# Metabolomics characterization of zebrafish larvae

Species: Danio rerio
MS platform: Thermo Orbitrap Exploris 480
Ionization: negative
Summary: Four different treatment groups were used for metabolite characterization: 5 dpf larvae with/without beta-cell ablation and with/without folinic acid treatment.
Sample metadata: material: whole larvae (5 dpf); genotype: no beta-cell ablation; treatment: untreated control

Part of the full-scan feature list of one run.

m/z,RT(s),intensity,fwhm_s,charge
299.685,162,7.5e4,5,-
535.198,162,7.0e4,7,-
301.005,162,6.5e4,5,-
322.102,162,6.4e4,3,-
401.161,162,3.1e5,5,1
336.149,162,3.0e5,4,1
301.683,162,3.0e5,5,-
333.192,162,2.1e5,4,-
384.102,162,1.8e5,5,-
290.143,162,1.7e5,4,-
201.040,162,1.6e5,13,-
278.107,162,1.5e5,9,-
296.962,162,1.3e5,12,-
269.140,162,1.2e5,12,-
384.185,162,1.2e5,5,-
325.083,162,1.1e5,3,-
411.115,162,1.0e5,5,-
172.106,162,9.7e4,8,-
301.202,162,7.5e4,15,-
336.128,162,7.2e4,3,-
455.332,162,6.6e4,5,-
167.028,163,4.2e5,5,-
157.087,163,4.1e5,10,-
216.981,163,2.1e5,4,-
226.021,163,1.7e5,5,-
298.941,163,1.6e5,10,-
266.933,164,3.9e5,6,-
301.166,164,2.1e5,5,-
292.094,164,1.7e5,4,-
322.133,164,1.7e5,6,-
519.260,164,8.1e4,5,-
173.118,164,4.6e5,5,-
264.935,164,3.8e5,5,-
392.084,164,2.8e5,4,-
183.502,164,2.7e5,5,-
187.134,164,2.5e5,5,-
165.056,164,2.4e5,9,-
397.114,164,2.3e5,6,1
507.202,164,2.2e5,6,1
299.186,164,1.5e5,7,1
334.133,164,1.3e5,5,-
167.020,164,1.2e5,6,-
167.035,164,1.1e5,5,-
409.116,164,8.8e4,6,-
147.019,164,8.5e4,17,-
173.046,164,8.5e4,7,-
310.097,164,7.1e4,3,-
297.585,164,6.6e4,4,-
258.782,165,4.8e5,13,-
246.992,165,3.8e5,7,-
387.145,165,2.4e5,4,-
196.536,165,1.3e5,3,-
368.011,165,1.1e5,4,-
417.213,165,1.1e5,6,-
270.117,165,1.0e5,9,-
214.108,165,8.0e4,5,-
337.167,165,8.0e4,4,-
345.156,165,6.9e4,11,-
433.244,165,6.6e4,14,-
184.001,166,4.8e5,6,-
313.050,166,2.6e5,5,-
189.077,166,2.6e5,5,-
256.784,166,2.6e5,12,-
247.003,166,2.4e5,4,-
117.092,166,2.2e5,4,-
153.086,166,1.3e5,7,-
243.087,166,9.5e4,6,-
214.029,166,9.4e4,5,-
174.086,166,7.1e4,5,-
289.058,166,7.1e4,3,-
161.022,166,6.9e4,5,-
331.176,166,6.4e4,9,-
199.098,166,7.3e5,4,1
326.270,166,6.6e5,18,1
186.067,166,6.0e5,4,1
311.071,166,6.0e5,3,1
79.030,166,4.5e5,8,-
275.150,166,3.1e5,4,-
519.202,166,3.0e5,6,-
260.780,166,2.8e5,12,-
255.124,166,2.6e5,5,-
211.134,166,2.5e5,3,-
165.019,166,2.4e5,12,-
285.271,166,2.0e5,21,-
172.528,166,1.9e5,4,-
286.969,166,1.9e5,5,-
92.727,166,1.8e5,13,-
300.939,166,1.4e5,10,-
773.534,166,1.3e5,9,-
127.004,166,1.2e5,5,-
188.002,166,1.2e5,4,-
329.270,166,1.2e5,22,-
347.207,166,1.2e5,5,-
197.082,166,1.1e5,5,-
155.108,166,1.0e5,3,-
288.128,166,9.8e4,7,-
358.170,166,9.3e4,3,-
340.144,166,8.7e4,4,-
134.047,166,8.4e4,67,-
200.031,166,8.2e4,3,-
